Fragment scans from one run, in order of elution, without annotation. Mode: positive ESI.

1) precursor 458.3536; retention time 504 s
[
- MZ: 458.3542 | height: 999
- MZ: 163.0192 | height: 225
- MZ: 171.0653 | height: 196
- MZ: 251.1288 | height: 193
- MZ: 181.0235 | height: 190
- MZ: 184.0701 | height: 185
- MZ: 159.0989 | height: 182
- MZ: 405.2276 | height: 182
- MZ: 349.2755 | height: 167
- MZ: 441.2015 | height: 164
]

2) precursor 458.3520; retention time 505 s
[
- MZ: 458.3554 | height: 999
- MZ: 184.0724 | height: 355
- MZ: 168.0810 | height: 183
- MZ: 261.1364 | height: 180
- MZ: 212.9271 | height: 173
- MZ: 438.3288 | height: 173
- MZ: 392.3384 | height: 162
- MZ: 201.1470 | height: 157
- MZ: 126.0634 | height: 155
- MZ: 310.3054 | height: 152
]

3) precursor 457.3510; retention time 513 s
[
- MZ: 457.3513 | height: 999
- MZ: 184.0726 | height: 153
- MZ: 378.3157 | height: 102
- MZ: 183.1022 | height: 89
- MZ: 203.1738 | height: 77
- MZ: 154.1607 | height: 71
- MZ: 231.7962 | height: 70
- MZ: 108.0908 | height: 68
- MZ: 167.0411 | height: 65
- MZ: 103.0482 | height: 64
]

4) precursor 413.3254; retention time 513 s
[
- MZ: 153.0537 | height: 999
- MZ: 413.3248 | height: 491
- MZ: 184.0728 | height: 180
- MZ: 171.0697 | height: 105
- MZ: 264.2654 | height: 80
- MZ: 98.9807 | height: 69
- MZ: 411.3653 | height: 63
- MZ: 91.0513 | height: 61
- MZ: 93.0654 | height: 61
- MZ: 108.0516 | height: 60
]

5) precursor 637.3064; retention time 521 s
[
- MZ: 581.2433 | height: 999
- MZ: 637.3105 | height: 440
- MZ: 184.0751 | height: 433
- MZ: 582.2522 | height: 300
- MZ: 393.0823 | height: 280
- MZ: 525.1827 | height: 262
- MZ: 526.1874 | height: 260
- MZ: 469.1245 | height: 234
- MZ: 198.1436 | height: 227
- MZ: 242.2850 | height: 223
]

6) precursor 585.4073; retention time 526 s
[
- MZ: 280.1568 | height: 999
- MZ: 262.1469 | height: 386
- MZ: 189.1256 | height: 367
- MZ: 421.2628 | height: 365
- MZ: 398.3719 | height: 320
- MZ: 234.1476 | height: 312
- MZ: 278.1407 | height: 295
- MZ: 397.3702 | height: 269
- MZ: 232.1336 | height: 263
- MZ: 235.1359 | height: 263
]

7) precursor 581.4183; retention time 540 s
[
- MZ: 397.3672 | height: 999
- MZ: 223.1438 | height: 701
- MZ: 184.0727 | height: 674
- MZ: 317.1889 | height: 541
- MZ: 325.2161 | height: 443
- MZ: 368.3522 | height: 401
- MZ: 289.1905 | height: 350
- MZ: 269.1530 | height: 343
- MZ: 398.3734 | height: 320
- MZ: 97.1010 | height: 298
]

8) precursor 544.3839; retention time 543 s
[
- MZ: 225.0742 | height: 999
- MZ: 207.0644 | height: 477
- MZ: 179.0694 | height: 310
- MZ: 516.3636 | height: 252
- MZ: 226.0787 | height: 233
- MZ: 434.2451 | height: 212
- MZ: 189.0528 | height: 208
- MZ: 133.0659 | height: 202
- MZ: 243.0872 | height: 200
- MZ: 264.1227 | height: 196
]

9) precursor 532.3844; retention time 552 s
[
- MZ: 213.0771 | height: 999
- MZ: 165.0515 | height: 472
- MZ: 167.0692 | height: 379
- MZ: 193.0517 | height: 346
- MZ: 181.0448 | height: 256
- MZ: 185.0844 | height: 256
- MZ: 139.0720 | height: 236
- MZ: 211.0592 | height: 229
- MZ: 214.0796 | height: 176
- MZ: 221.1147 | height: 172
]

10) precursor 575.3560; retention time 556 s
[
- MZ: 575.3575 | height: 999
- MZ: 233.0801 | height: 541
- MZ: 251.0890 | height: 492
- MZ: 404.2111 | height: 460
- MZ: 269.0975 | height: 405
- MZ: 573.4280 | height: 386
- MZ: 403.2084 | height: 320
- MZ: 95.0898 | height: 268
- MZ: 463.2360 | height: 252
- MZ: 147.0837 | height: 243
]

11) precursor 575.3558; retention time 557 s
[
- MZ: 575.3548 | height: 999
- MZ: 573.4360 | height: 475
- MZ: 205.0901 | height: 359
- MZ: 251.0904 | height: 341
- MZ: 515.3358 | height: 339
- MZ: 516.3410 | height: 218
- MZ: 223.0973 | height: 195
- MZ: 261.2683 | height: 195
- MZ: 403.2107 | height: 183
- MZ: 159.0762 | height: 174
]

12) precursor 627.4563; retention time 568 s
[
- MZ: 308.1505 | height: 999
- MZ: 101.0684 | height: 318
- MZ: 309.1517 | height: 311
- MZ: 326.1570 | height: 300
- MZ: 266.1364 | height: 271
- MZ: 568.4200 | height: 247
- MZ: 216.1411 | height: 241
- MZ: 244.1369 | height: 212
- MZ: 344.1671 | height: 207
- MZ: 219.0995 | height: 181
]

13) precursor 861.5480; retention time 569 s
[
- MZ: 184.0722 | height: 999
- MZ: 415.1761 | height: 586
- MZ: 416.1850 | height: 467
- MZ: 527.3003 | height: 430
- MZ: 603.5353 | height: 341
- MZ: 604.5405 | height: 300
- MZ: 283.0215 | height: 296
- MZ: 528.3102 | height: 288
- MZ: 471.2378 | height: 277
- MZ: 563.2280 | height: 256
]

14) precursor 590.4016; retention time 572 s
[
- MZ: 590.4034 | height: 999
- MZ: 479.2730 | height: 271
- MZ: 478.2771 | height: 242
- MZ: 366.1557 | height: 187
- MZ: 587.5477 | height: 176
- MZ: 462.2530 | height: 120
- MZ: 534.3425 | height: 118
- MZ: 102.0639 | height: 114
- MZ: 310.3167 | height: 109
- MZ: 529.4143 | height: 108
]

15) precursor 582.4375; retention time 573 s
[
- MZ: 238.1091 | height: 999
- MZ: 256.1187 | height: 275
- MZ: 368.2413 | height: 237
- MZ: 239.1097 | height: 229
- MZ: 181.0473 | height: 215
- MZ: 580.4187 | height: 181
- MZ: 132.8645 | height: 153
- MZ: 223.2425 | height: 147
- MZ: 209.0851 | height: 145
- MZ: 264.2624 | height: 145
]

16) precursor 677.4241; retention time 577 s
[
- MZ: 677.4243 | height: 999
- MZ: 617.4026 | height: 318
- MZ: 505.2770 | height: 159
- MZ: 551.3290 | height: 121
- MZ: 618.4086 | height: 109
- MZ: 495.2655 | height: 104
- MZ: 565.2979 | height: 102
- MZ: 607.3936 | height: 81
- MZ: 279.0886 | height: 56
- MZ: 281.0961 | height: 53
]

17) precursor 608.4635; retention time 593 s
[
- MZ: 606.4335 | height: 999
- MZ: 322.1639 | height: 878
- MZ: 276.1592 | height: 556
- MZ: 277.1640 | height: 553
- MZ: 217.1196 | height: 441
- MZ: 235.1349 | height: 435
- MZ: 494.3138 | height: 331
- MZ: 336.1821 | height: 329
- MZ: 258.1481 | height: 284
- MZ: 425.3947 | height: 280
]

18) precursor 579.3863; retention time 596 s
[
- MZ: 579.3849 | height: 999
- MZ: 577.3744 | height: 454
- MZ: 465.2485 | height: 228
- MZ: 118.0906 | height: 152
- MZ: 467.2646 | height: 130
- MZ: 468.2747 | height: 125
- MZ: 241.1467 | height: 115
- MZ: 194.1388 | height: 111
- MZ: 522.3061 | height: 111
- MZ: 222.1152 | height: 106
]

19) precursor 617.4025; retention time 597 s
[
- MZ: 617.4017 | height: 999
- MZ: 505.2748 | height: 233
- MZ: 393.1560 | height: 180
- MZ: 615.5861 | height: 172
- MZ: 506.2784 | height: 119
- MZ: 507.2803 | height: 87
- MZ: 339.2989 | height: 76
- MZ: 373.3333 | height: 76
- MZ: 374.2480 | height: 75
- MZ: 615.4978 | height: 75
]

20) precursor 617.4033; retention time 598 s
[
- MZ: 617.4039 | height: 999
- MZ: 505.2800 | height: 397
- MZ: 615.4850 | height: 294
- MZ: 507.2895 | height: 137
- MZ: 393.1554 | height: 135
- MZ: 614.4833 | height: 124
- MZ: 175.1349 | height: 93
- MZ: 369.3306 | height: 86
- MZ: 538.4674 | height: 86
- MZ: 546.2910 | height: 86
]

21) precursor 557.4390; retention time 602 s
[
- MZ: 557.4396 | height: 999
- MZ: 554.4214 | height: 95
- MZ: 555.3590 | height: 94
- MZ: 209.1129 | height: 92
- MZ: 181.1225 | height: 85
- MZ: 181.8241 | height: 84
- MZ: 155.1124 | height: 82
- MZ: 264.2684 | height: 82
- MZ: 375.1712 | height: 82
- MZ: 237.1165 | height: 81
]

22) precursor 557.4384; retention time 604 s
[
- MZ: 557.4395 | height: 999
- MZ: 497.3585 | height: 70
- MZ: 231.1019 | height: 65
- MZ: 196.0183 | height: 55
- MZ: 254.1493 | height: 55
- MZ: 208.1367 | height: 50
- MZ: 189.1251 | height: 48
- MZ: 287.8142 | height: 48
- MZ: 473.0808 | height: 45
- MZ: 190.1297 | height: 44
]

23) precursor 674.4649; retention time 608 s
[
- MZ: 674.4586 | height: 999
- MZ: 671.4816 | height: 556
- MZ: 294.1351 | height: 446
- MZ: 239.0928 | height: 394
- MZ: 335.2200 | height: 352
- MZ: 421.2539 | height: 332
- MZ: 671.5300 | height: 286
- MZ: 672.4752 | height: 244
- MZ: 391.2778 | height: 236
- MZ: 101.0663 | height: 232
]

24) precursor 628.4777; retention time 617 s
[
- MZ: 225.0742 | height: 999
- MZ: 226.0856 | height: 230
- MZ: 161.0588 | height: 222
- MZ: 207.0633 | height: 187
- MZ: 239.0485 | height: 185
- MZ: 118.0916 | height: 168
- MZ: 235.1673 | height: 162
- MZ: 227.0918 | height: 155
- MZ: 242.2864 | height: 153
- MZ: 432.2301 | height: 153
]

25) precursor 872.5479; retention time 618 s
[
- MZ: 872.5483 | height: 999
- MZ: 373.1901 | height: 138
- MZ: 390.1894 | height: 118
- MZ: 507.3071 | height: 114
- MZ: 372.1746 | height: 111
- MZ: 812.5445 | height: 105
- MZ: 808.5751 | height: 102
- MZ: 184.0742 | height: 99
- MZ: 814.5421 | height: 98
- MZ: 811.6255 | height: 95
]

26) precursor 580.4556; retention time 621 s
[
- MZ: 225.0764 | height: 999
- MZ: 264.1234 | height: 371
- MZ: 151.0398 | height: 352
- MZ: 207.0611 | height: 321
- MZ: 497.2800 | height: 312
- MZ: 161.0568 | height: 279
- MZ: 262.1094 | height: 262
- MZ: 123.1127 | height: 243
- MZ: 236.1230 | height: 237
- MZ: 107.0497 | height: 226
]

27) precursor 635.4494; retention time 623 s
[
- MZ: 635.4501 | height: 999
- MZ: 633.4321 | height: 431
- MZ: 523.3276 | height: 195
- MZ: 521.3071 | height: 189
- MZ: 264.2752 | height: 153
- MZ: 632.6173 | height: 152
- MZ: 522.3284 | height: 127
- MZ: 633.6075 | height: 124
- MZ: 124.0918 | height: 104
- MZ: 481.7548 | height: 95
]

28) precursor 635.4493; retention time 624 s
[
- MZ: 635.4473 | height: 999
- MZ: 633.4344 | height: 538
- MZ: 264.2683 | height: 228
- MZ: 521.3112 | height: 172
- MZ: 523.3295 | height: 169
- MZ: 633.6097 | height: 128
- MZ: 100.9123 | height: 112
- MZ: 498.4051 | height: 108
- MZ: 524.3170 | height: 103
- MZ: 632.6259 | height: 103
]

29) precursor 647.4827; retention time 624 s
[
- MZ: 647.4807 | height: 999
- MZ: 645.4669 | height: 263
- MZ: 132.1024 | height: 180
- MZ: 264.2653 | height: 166
- MZ: 335.2216 | height: 131
- MZ: 645.6179 | height: 124
- MZ: 262.2473 | height: 116
- MZ: 239.2487 | height: 109
- MZ: 475.3373 | height: 106
- MZ: 95.0859 | height: 102
]

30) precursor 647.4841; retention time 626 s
[
- MZ: 647.4810 | height: 999
- MZ: 645.4817 | height: 230
- MZ: 335.2180 | height: 212
- MZ: 264.2674 | height: 130
- MZ: 117.0915 | height: 99
- MZ: 262.2524 | height: 99
- MZ: 282.2799 | height: 99
- MZ: 149.0897 | height: 97
- MZ: 152.0797 | height: 97
- MZ: 261.1976 | height: 97
]

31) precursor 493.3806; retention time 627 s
[
- MZ: 405.3279 | height: 999
- MZ: 406.3302 | height: 547
- MZ: 433.3235 | height: 519
- MZ: 434.3215 | height: 428
- MZ: 451.3345 | height: 387
- MZ: 181.0501 | height: 384
- MZ: 407.3324 | height: 199
- MZ: 493.3800 | height: 184
- MZ: 129.0686 | height: 155
- MZ: 137.0595 | height: 152
]

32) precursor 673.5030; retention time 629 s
[
- MZ: 673.5028 | height: 999
- MZ: 671.4869 | height: 221
- MZ: 670.4457 | height: 166
- MZ: 589.4231 | height: 162
- MZ: 147.1180 | height: 154
- MZ: 204.1702 | height: 145
- MZ: 480.3171 | height: 139
- MZ: 80.9442 | height: 137
- MZ: 336.2227 | height: 137
- MZ: 81.0695 | height: 133
]

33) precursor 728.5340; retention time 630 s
[
- MZ: 279.0871 | height: 999
- MZ: 297.0978 | height: 648
- MZ: 667.4870 | height: 325
- MZ: 184.0732 | height: 268
- MZ: 542.4915 | height: 216
- MZ: 280.0883 | height: 212
- MZ: 668.4735 | height: 149
- MZ: 669.4387 | height: 149
- MZ: 233.0797 | height: 145
- MZ: 207.0987 | height: 144
]

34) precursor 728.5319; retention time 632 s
[
- MZ: 279.0860 | height: 999
- MZ: 297.1000 | height: 542
- MZ: 184.0724 | height: 206
- MZ: 280.0920 | height: 202
- MZ: 409.2242 | height: 198
- MZ: 233.0766 | height: 188
- MZ: 337.2818 | height: 183
- MZ: 339.2937 | height: 183
- MZ: 235.0921 | height: 155
- MZ: 667.4866 | height: 147
]

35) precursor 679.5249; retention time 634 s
[
- MZ: 391.2613 | height: 999
- MZ: 676.4329 | height: 309
- MZ: 521.3908 | height: 306
- MZ: 392.2635 | height: 251
- MZ: 677.5022 | height: 222
- MZ: 279.1352 | height: 209
- MZ: 409.2661 | height: 170
- MZ: 621.4096 | height: 165
- MZ: 465.3206 | height: 154
- MZ: 363.2653 | height: 151
]

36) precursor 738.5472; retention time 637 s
[
- MZ: 738.5457 | height: 999
- MZ: 184.0715 | height: 212
- MZ: 599.4976 | height: 95
- MZ: 736.5180 | height: 95
- MZ: 348.1446 | height: 87
- MZ: 351.0990 | height: 82
- MZ: 734.5154 | height: 78
- MZ: 175.1334 | height: 75
- MZ: 305.1027 | height: 75
- MZ: 619.5192 | height: 64
]

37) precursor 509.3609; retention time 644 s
[
- MZ: 509.3614 | height: 999
- MZ: 397.2400 | height: 275
- MZ: 398.2431 | height: 161
- MZ: 217.1253 | height: 145
- MZ: 175.1114 | height: 136
- MZ: 216.1101 | height: 132
- MZ: 144.0917 | height: 126
- MZ: 469.3303 | height: 124
- MZ: 291.9879 | height: 120
- MZ: 304.3788 | height: 118
]

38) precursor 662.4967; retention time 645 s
[
- MZ: 662.4956 | height: 999
- MZ: 293.2065 | height: 288
- MZ: 550.3662 | height: 276
- MZ: 552.3508 | height: 237
- MZ: 660.4868 | height: 207
- MZ: 660.6302 | height: 150
- MZ: 659.5938 | height: 145
- MZ: 551.3512 | height: 135
- MZ: 420.3124 | height: 126
- MZ: 264.3172 | height: 123
]

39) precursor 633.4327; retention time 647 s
[
- MZ: 633.4344 | height: 999
- MZ: 521.3104 | height: 290
- MZ: 223.0582 | height: 184
- MZ: 631.4893 | height: 147
- MZ: 91.0493 | height: 141
- MZ: 522.3200 | height: 117
- MZ: 253.1033 | height: 108
- MZ: 523.3152 | height: 105
- MZ: 129.0857 | height: 97
- MZ: 211.1011 | height: 95
]

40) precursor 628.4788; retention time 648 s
[
- MZ: 239.0559 | height: 999
- MZ: 221.0439 | height: 505
- MZ: 149.0610 | height: 401
- MZ: 240.0571 | height: 298
- MZ: 195.0663 | height: 284
- MZ: 241.0736 | height: 227
- MZ: 295.1189 | height: 220
- MZ: 197.0819 | height: 168
- MZ: 625.5621 | height: 161
- MZ: 259.0818 | height: 154
]

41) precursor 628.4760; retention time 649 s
[
- MZ: 239.0549 | height: 999
- MZ: 295.1206 | height: 309
- MZ: 177.0558 | height: 203
- MZ: 241.0676 | height: 199
- MZ: 221.0466 | height: 189
- MZ: 240.0560 | height: 169
- MZ: 149.0604 | height: 152
- MZ: 296.1181 | height: 152
- MZ: 195.0636 | height: 141
- MZ: 313.1286 | height: 125
]

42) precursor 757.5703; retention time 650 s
[
- MZ: 184.0730 | height: 999
- MZ: 323.1140 | height: 178
- MZ: 757.5640 | height: 114
- MZ: 185.0770 | height: 87
- MZ: 124.0850 | height: 73
- MZ: 295.1184 | height: 71
- MZ: 231.0976 | height: 67
- MZ: 697.4844 | height: 67
- MZ: 124.9990 | height: 66
- MZ: 551.5017 | height: 64
]

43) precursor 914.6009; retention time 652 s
[
- MZ: 914.5996 | height: 999
- MZ: 407.1681 | height: 298
- MZ: 351.1068 | height: 265
- MZ: 379.2003 | height: 246
- MZ: 788.5226 | height: 241
- MZ: 911.6233 | height: 227
- MZ: 911.7308 | height: 222
- MZ: 303.1483 | height: 172
- MZ: 912.7255 | height: 158
- MZ: 158.0176 | height: 156
]

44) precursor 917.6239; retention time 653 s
[
- MZ: 914.5923 | height: 999
- MZ: 917.6305 | height: 749
- MZ: 915.6024 | height: 712
- MZ: 173.1541 | height: 263
- MZ: 857.6074 | height: 201
- MZ: 723.5717 | height: 170
- MZ: 914.6810 | height: 168
- MZ: 205.1391 | height: 151
- MZ: 782.5653 | height: 151
- MZ: 856.6147 | height: 151
]

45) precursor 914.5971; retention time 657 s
[
- MZ: 914.5995 | height: 999
- MZ: 378.1905 | height: 290
- MZ: 425.1718 | height: 211
- MZ: 351.1108 | height: 190
- MZ: 407.1710 | height: 151
- MZ: 311.1158 | height: 145
- MZ: 912.6172 | height: 142
- MZ: 911.6384 | height: 138
- MZ: 911.7234 | height: 127
- MZ: 381.1509 | height: 122
]

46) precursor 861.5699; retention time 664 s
[
- MZ: 861.5696 | height: 999
- MZ: 859.5496 | height: 267
- MZ: 351.1049 | height: 194
- MZ: 101.0741 | height: 189
- MZ: 264.1101 | height: 170
- MZ: 680.4790 | height: 165
- MZ: 235.1373 | height: 156
- MZ: 117.0529 | height: 151
- MZ: 502.4919 | height: 149
- MZ: 858.6408 | height: 149
]

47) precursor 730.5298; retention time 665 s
[
- MZ: 730.5236 | height: 999
- MZ: 239.0917 | height: 675
- MZ: 279.0856 | height: 599
- MZ: 297.0972 | height: 519
- MZ: 184.0734 | height: 427
- MZ: 391.2813 | height: 362
- MZ: 353.1628 | height: 356
- MZ: 673.4598 | height: 300
- MZ: 298.0981 | height: 230
- MZ: 261.0766 | height: 198
]

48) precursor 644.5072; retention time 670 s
[
- MZ: 213.0764 | height: 999
- MZ: 253.0710 | height: 389
- MZ: 535.3250 | height: 257
- MZ: 181.0513 | height: 224
- MZ: 209.0801 | height: 222
- MZ: 211.0610 | height: 222
- MZ: 235.0607 | height: 195
- MZ: 309.1320 | height: 173
- MZ: 231.0853 | height: 154
- MZ: 207.0631 | height: 137
]

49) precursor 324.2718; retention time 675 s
[
- MZ: 324.2726 | height: 999
- MZ: 99.0082 | height: 233
- MZ: 112.0211 | height: 233
- MZ: 238.8458 | height: 141
- MZ: 255.1291 | height: 139
- MZ: 251.1095 | height: 133
- MZ: 118.0636 | height: 127
- MZ: 183.0643 | height: 127
- MZ: 124.0855 | height: 108
- MZ: 154.0643 | height: 108
]

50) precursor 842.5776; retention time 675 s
[
- MZ: 842.5721 | height: 999
- MZ: 124.0827 | height: 336
- MZ: 118.0837 | height: 254
- MZ: 840.5505 | height: 152
- MZ: 364.1773 | height: 138
- MZ: 782.5603 | height: 135
- MZ: 783.5599 | height: 119
- MZ: 730.5091 | height: 113
- MZ: 233.1811 | height: 110
- MZ: 251.1001 | height: 108
]

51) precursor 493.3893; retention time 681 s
[
- MZ: 493.3907 | height: 999
- MZ: 381.2628 | height: 866
- MZ: 382.2731 | height: 357
- MZ: 269.1405 | height: 235
- MZ: 229.9758 | height: 144
- MZ: 157.0128 | height: 132
- MZ: 234.8609 | height: 118
- MZ: 89.0238 | height: 110
- MZ: 194.1173 | height: 109
- MZ: 123.0425 | height: 107
]

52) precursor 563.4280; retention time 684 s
[
- MZ: 563.4296 | height: 999
- MZ: 561.3256 | height: 230
- MZ: 283.2790 | height: 152
- MZ: 224.1664 | height: 133
- MZ: 228.1062 | height: 129
- MZ: 290.9822 | height: 125
- MZ: 176.1486 | height: 123
- MZ: 501.4087 | height: 122
- MZ: 176.0642 | height: 116
- MZ: 449.2773 | height: 116
]

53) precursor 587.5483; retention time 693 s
[
- MZ: 587.5527 | height: 999
- MZ: 265.1808 | height: 222
- MZ: 156.9924 | height: 175
- MZ: 132.9998 | height: 161
- MZ: 363.0355 | height: 140
- MZ: 231.1736 | height: 135
- MZ: 227.1473 | height: 126
- MZ: 252.8742 | height: 126
- MZ: 194.9985 | height: 122
- MZ: 465.3891 | height: 118
]

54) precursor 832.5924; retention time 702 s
[
- MZ: 832.6031 | height: 999
- MZ: 184.0737 | height: 372
- MZ: 719.4698 | height: 365
- MZ: 380.2243 | height: 242
- MZ: 420.1603 | height: 225
- MZ: 649.5061 | height: 225
- MZ: 611.2056 | height: 222
- MZ: 155.0679 | height: 211
- MZ: 186.0812 | height: 208
- MZ: 465.3734 | height: 208
]

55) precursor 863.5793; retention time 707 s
[
- MZ: 861.5651 | height: 999
- MZ: 863.5843 | height: 744
- MZ: 351.1133 | height: 293
- MZ: 859.6163 | height: 226
- MZ: 311.1124 | height: 213
- MZ: 320.1480 | height: 206
- MZ: 172.8192 | height: 171
- MZ: 804.5882 | height: 164
- MZ: 170.8258 | height: 153
- MZ: 400.0614 | height: 138
]

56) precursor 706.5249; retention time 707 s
[
- MZ: 706.5234 | height: 999
- MZ: 184.0695 | height: 403
- MZ: 124.0859 | height: 389
- MZ: 123.0925 | height: 260
- MZ: 125.0766 | height: 235
- MZ: 362.1928 | height: 203
- MZ: 586.4258 | height: 190
- MZ: 530.3789 | height: 179
- MZ: 575.4392 | height: 179
- MZ: 595.3993 | height: 179
]

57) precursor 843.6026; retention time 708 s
[
- MZ: 843.5961 | height: 999
- MZ: 575.5031 | height: 227
- MZ: 840.6687 | height: 225
- MZ: 783.5946 | height: 180
- MZ: 331.1096 | height: 159
- MZ: 202.1009 | height: 154
- MZ: 738.4739 | height: 144
- MZ: 277.1465 | height: 142
- MZ: 328.1479 | height: 140
- MZ: 341.1680 | height: 140
]

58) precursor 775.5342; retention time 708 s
[
- MZ: 775.5384 | height: 999
- MZ: 184.0736 | height: 326
- MZ: 265.0731 | height: 213
- MZ: 772.6115 | height: 213
- MZ: 773.5646 | height: 181
- MZ: 773.6080 | height: 141
- MZ: 722.6432 | height: 120
- MZ: 195.1013 | height: 116
- MZ: 242.2223 | height: 115
- MZ: 335.2325 | height: 115
]

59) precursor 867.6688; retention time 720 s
[
- MZ: 323.1146 | height: 999
- MZ: 362.1589 | height: 927
- MZ: 864.5878 | height: 719
- MZ: 436.2360 | height: 525
- MZ: 397.1887 | height: 360
- MZ: 437.2344 | height: 360
- MZ: 810.5999 | height: 349
- MZ: 379.1736 | height: 320
- MZ: 380.2083 | height: 301
- MZ: 380.1707 | height: 285
]

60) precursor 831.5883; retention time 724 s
[
- MZ: 831.5887 | height: 999
- MZ: 184.0718 | height: 186
- MZ: 268.0873 | height: 175
- MZ: 267.0867 | height: 147
- MZ: 649.5182 | height: 141
- MZ: 285.0978 | height: 140
- MZ: 251.1589 | height: 134
- MZ: 719.4747 | height: 131
- MZ: 828.6016 | height: 128
- MZ: 374.2150 | height: 108
]

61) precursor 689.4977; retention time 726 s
[
- MZ: 689.4966 | height: 999
- MZ: 577.3652 | height: 448
- MZ: 687.6696 | height: 183
- MZ: 549.4876 | height: 177
- MZ: 149.0573 | height: 142
- MZ: 178.1143 | height: 132
- MZ: 593.6938 | height: 132
- MZ: 254.0664 | height: 124
- MZ: 283.2656 | height: 124
- MZ: 417.4095 | height: 122
]

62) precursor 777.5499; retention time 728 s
[
- MZ: 777.5437 | height: 999
- MZ: 775.5355 | height: 923
- MZ: 390.2000 | height: 385
- MZ: 184.0765 | height: 351
- MZ: 773.5994 | height: 249
- MZ: 267.0892 | height: 240
- MZ: 239.0920 | height: 211
- MZ: 316.1237 | height: 180
- MZ: 649.4086 | height: 167
- MZ: 774.6262 | height: 167
]

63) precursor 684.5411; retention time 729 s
[
- MZ: 239.0550 | height: 999
- MZ: 221.0413 | height: 348
- MZ: 313.1282 | height: 308
- MZ: 177.0594 | height: 233
- MZ: 295.1178 | height: 216
- MZ: 195.0636 | height: 204
- MZ: 317.2084 | height: 160
- MZ: 425.2597 | height: 155
- MZ: 149.0566 | height: 143
- MZ: 167.0695 | height: 141
]

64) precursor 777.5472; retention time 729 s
[
- MZ: 777.5483 | height: 999
- MZ: 775.5357 | height: 490
- MZ: 334.1255 | height: 303
- MZ: 184.0740 | height: 216
- MZ: 475.2843 | height: 208
- MZ: 267.0876 | height: 183
- MZ: 774.5942 | height: 181
- MZ: 521.3087 | height: 173
- MZ: 268.0972 | height: 150
- MZ: 249.0778 | height: 146
]

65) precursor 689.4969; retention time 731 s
[
- MZ: 689.4952 | height: 999
- MZ: 577.3720 | height: 245
- MZ: 578.3768 | height: 86
- MZ: 240.0554 | height: 74
- MZ: 465.2503 | height: 59
- MZ: 579.3920 | height: 55
- MZ: 239.0500 | height: 52
- MZ: 241.0619 | height: 51
- MZ: 132.1049 | height: 45
- MZ: 550.5114 | height: 44
]

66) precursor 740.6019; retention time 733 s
[
- MZ: 239.0552 | height: 999
- MZ: 257.0672 | height: 520
- MZ: 258.0711 | height: 177
- MZ: 240.0625 | height: 150
- MZ: 177.0535 | height: 147
- MZ: 149.0604 | height: 121
- MZ: 601.5133 | height: 119
- MZ: 221.0509 | height: 115
- MZ: 241.0729 | height: 110
- MZ: 599.4921 | height: 105
]

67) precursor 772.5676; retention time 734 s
[
- MZ: 772.5627 | height: 999
- MZ: 184.0715 | height: 794
- MZ: 391.2796 | height: 581
- MZ: 392.2925 | height: 350
- MZ: 381.1578 | height: 318
- MZ: 646.5483 | height: 278
- MZ: 335.2128 | height: 270
- MZ: 555.4183 | height: 253
- MZ: 554.4014 | height: 203
- MZ: 323.1406 | height: 198
]

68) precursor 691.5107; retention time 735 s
[
- MZ: 691.5093 | height: 999
- MZ: 689.4944 | height: 706
- MZ: 577.3672 | height: 162
- MZ: 579.3912 | height: 88
- MZ: 580.3876 | height: 60
- MZ: 418.3729 | height: 56
- MZ: 449.2429 | height: 53
- MZ: 465.2499 | height: 51
- MZ: 85.0987 | height: 48
- MZ: 184.0824 | height: 39
]

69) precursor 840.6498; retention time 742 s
[
- MZ: 297.0973 | height: 999
- MZ: 279.0861 | height: 681
- MZ: 336.1422 | height: 253
- MZ: 409.2193 | height: 199
- MZ: 235.0970 | height: 155
- MZ: 280.0888 | height: 149
- MZ: 785.6072 | height: 147
- MZ: 298.1065 | height: 142
- MZ: 302.2076 | height: 131
- MZ: 233.0175 | height: 129
]

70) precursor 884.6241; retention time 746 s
[
- MZ: 884.6225 | height: 999
- MZ: 374.1602 | height: 200
- MZ: 279.0862 | height: 112
- MZ: 392.1689 | height: 106
- MZ: 376.1649 | height: 96
- MZ: 449.2329 | height: 80
- MZ: 882.7125 | height: 74
- MZ: 375.1647 | height: 70
- MZ: 288.9966 | height: 68
- MZ: 270.0362 | height: 67
]

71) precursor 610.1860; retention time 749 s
[
- MZ: 355.0697 | height: 999
- MZ: 281.0551 | height: 447
- MZ: 285.0096 | height: 403
- MZ: 239.0970 | height: 400
- MZ: 221.0842 | height: 370
- MZ: 149.0433 | height: 363
- MZ: 418.9953 | height: 350
- MZ: 357.0710 | height: 332
- MZ: 356.0748 | height: 330
- MZ: 299.0568 | height: 306
]

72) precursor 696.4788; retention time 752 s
[
- MZ: 560.5032 | height: 999
- MZ: 561.5057 | height: 414
- MZ: 694.6339 | height: 226
- MZ: 562.5150 | height: 138
- MZ: 253.0684 | height: 100
- MZ: 563.5060 | height: 99
- MZ: 633.5093 | height: 99
- MZ: 279.2034 | height: 91
- MZ: 693.5290 | height: 83
- MZ: 90.9737 | height: 81
]

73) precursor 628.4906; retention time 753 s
[
- MZ: 560.5038 | height: 999
- MZ: 561.5074 | height: 590
- MZ: 562.5051 | height: 123
- MZ: 593.5174 | height: 37
- MZ: 81.0676 | height: 32
- MZ: 199.1342 | height: 32
- MZ: 308.2126 | height: 32
- MZ: 221.1183 | height: 31
- MZ: 561.5681 | height: 31
]

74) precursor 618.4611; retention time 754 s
[
- MZ: 560.4996 | height: 999
- MZ: 561.5051 | height: 315
- MZ: 80.9447 | height: 252
- MZ: 298.9825 | height: 130
- MZ: 615.5732 | height: 130
- MZ: 283.2602 | height: 128
- MZ: 288.0376 | height: 117
- MZ: 245.0834 | height: 115
- MZ: 562.4335 | height: 107
- MZ: 418.0370 | height: 105
]

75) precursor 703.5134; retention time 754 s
[
- MZ: 703.5156 | height: 999
- MZ: 184.0720 | height: 907
- MZ: 633.5049 | height: 309
- MZ: 701.6038 | height: 180
- MZ: 560.5109 | height: 168
- MZ: 591.3947 | height: 168
- MZ: 153.0598 | height: 153
- MZ: 634.5242 | height: 147
- MZ: 336.2199 | height: 143
- MZ: 593.4026 | height: 134
]

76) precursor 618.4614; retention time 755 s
[
- MZ: 560.5024 | height: 999
- MZ: 561.5089 | height: 358
- MZ: 562.5173 | height: 228
- MZ: 80.9447 | height: 201
- MZ: 615.5865 | height: 186
- MZ: 223.1090 | height: 141
- MZ: 290.0142 | height: 134
- MZ: 616.6085 | height: 134
- MZ: 470.7540 | height: 124
- MZ: 371.2242 | height: 122
]

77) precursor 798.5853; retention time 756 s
[
- MZ: 798.5914 | height: 999
- MZ: 560.5009 | height: 492
- MZ: 194.9998 | height: 203
- MZ: 184.0731 | height: 168
- MZ: 561.5037 | height: 165
- MZ: 335.2212 | height: 161
- MZ: 215.0998 | height: 147
- MZ: 796.5660 | height: 147
- MZ: 247.2348 | height: 145
- MZ: 324.1876 | height: 140
]

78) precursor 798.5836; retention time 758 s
[
- MZ: 798.5875 | height: 999
- MZ: 560.5013 | height: 305
- MZ: 184.0711 | height: 194
- MZ: 195.0017 | height: 120
- MZ: 672.6352 | height: 106
- MZ: 164.1097 | height: 104
- MZ: 687.4520 | height: 101
- MZ: 391.2448 | height: 96
- MZ: 439.2744 | height: 94
- MZ: 256.9487 | height: 92
]

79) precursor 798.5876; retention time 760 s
[
- MZ: 798.5853 | height: 999
- MZ: 560.5098 | height: 212
- MZ: 253.0688 | height: 156
- MZ: 184.0719 | height: 138
- MZ: 309.1331 | height: 124
- MZ: 562.5087 | height: 86
- MZ: 423.2430 | height: 85
- MZ: 561.5140 | height: 84
- MZ: 264.2625 | height: 81
- MZ: 796.6114 | height: 74
]

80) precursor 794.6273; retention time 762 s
[
- MZ: 348.1403 | height: 999
- MZ: 790.5454 | height: 567
- MZ: 791.5685 | height: 463
- MZ: 258.1494 | height: 391
- MZ: 404.2066 | height: 377
- MZ: 349.1529 | height: 322
- MZ: 280.0869 | height: 286
- MZ: 304.1550 | height: 239
- MZ: 302.1414 | height: 226
- MZ: 181.0533 | height: 218
]

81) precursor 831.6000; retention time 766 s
[
- MZ: 831.6004 | height: 999
- MZ: 703.5126 | height: 242
- MZ: 184.0677 | height: 208
- MZ: 774.5090 | height: 205
- MZ: 226.9543 | height: 182
- MZ: 651.5353 | height: 154
- MZ: 649.5222 | height: 152
- MZ: 150.1012 | height: 141
- MZ: 158.9817 | height: 118
- MZ: 773.5036 | height: 116
]

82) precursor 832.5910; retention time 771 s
[
- MZ: 832.5958 | height: 999
- MZ: 166.0952 | height: 631
- MZ: 226.9555 | height: 389
- MZ: 719.4642 | height: 350
- MZ: 649.5177 | height: 337
- MZ: 122.1046 | height: 316
- MZ: 169.1366 | height: 294
- MZ: 627.1424 | height: 294
- MZ: 174.1025 | height: 285
- MZ: 149.0820 | height: 281
]

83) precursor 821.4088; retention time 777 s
[
- MZ: 685.4368 | height: 999
- MZ: 686.4399 | height: 675
- MZ: 162.1037 | height: 258
- MZ: 158.1243 | height: 223
- MZ: 156.1416 | height: 170
- MZ: 161.0153 | height: 161
- MZ: 158.0915 | height: 150
- MZ: 216.9269 | height: 150
- MZ: 155.0877 | height: 146
- MZ: 276.2808 | height: 141
]

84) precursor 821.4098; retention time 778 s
[
- MZ: 685.4359 | height: 999
- MZ: 686.4382 | height: 458
- MZ: 184.0692 | height: 272
- MZ: 687.4449 | height: 182
- MZ: 156.1363 | height: 157
- MZ: 163.0999 | height: 133
- MZ: 113.0720 | height: 122
- MZ: 146.9796 | height: 122
- MZ: 162.1001 | height: 120
- MZ: 161.1102 | height: 115
]

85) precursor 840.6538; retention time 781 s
[
- MZ: 279.0867 | height: 999
- MZ: 297.0977 | height: 839
- MZ: 178.1241 | height: 373
- MZ: 280.0917 | height: 284
- MZ: 298.0996 | height: 166
- MZ: 177.1089 | height: 161
- MZ: 176.1168 | height: 147
- MZ: 838.5437 | height: 144
- MZ: 179.1278 | height: 126
- MZ: 410.2255 | height: 122
]

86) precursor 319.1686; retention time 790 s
[
- MZ: 319.1675 | height: 999
- MZ: 213.1125 | height: 399
- MZ: 107.0580 | height: 252
- MZ: 149.0796 | height: 210
- MZ: 236.1092 | height: 199
- MZ: 237.1123 | height: 179
- MZ: 281.1227 | height: 179
- MZ: 184.8847 | height: 167
- MZ: 302.1353 | height: 165
- MZ: 213.1427 | height: 145
]

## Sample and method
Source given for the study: Homo sapiens
Mass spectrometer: maXis
Preparation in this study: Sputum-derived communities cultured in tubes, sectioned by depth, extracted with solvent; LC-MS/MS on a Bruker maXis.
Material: sputum culture section
Project: 3D WinCF Tubes
Accession: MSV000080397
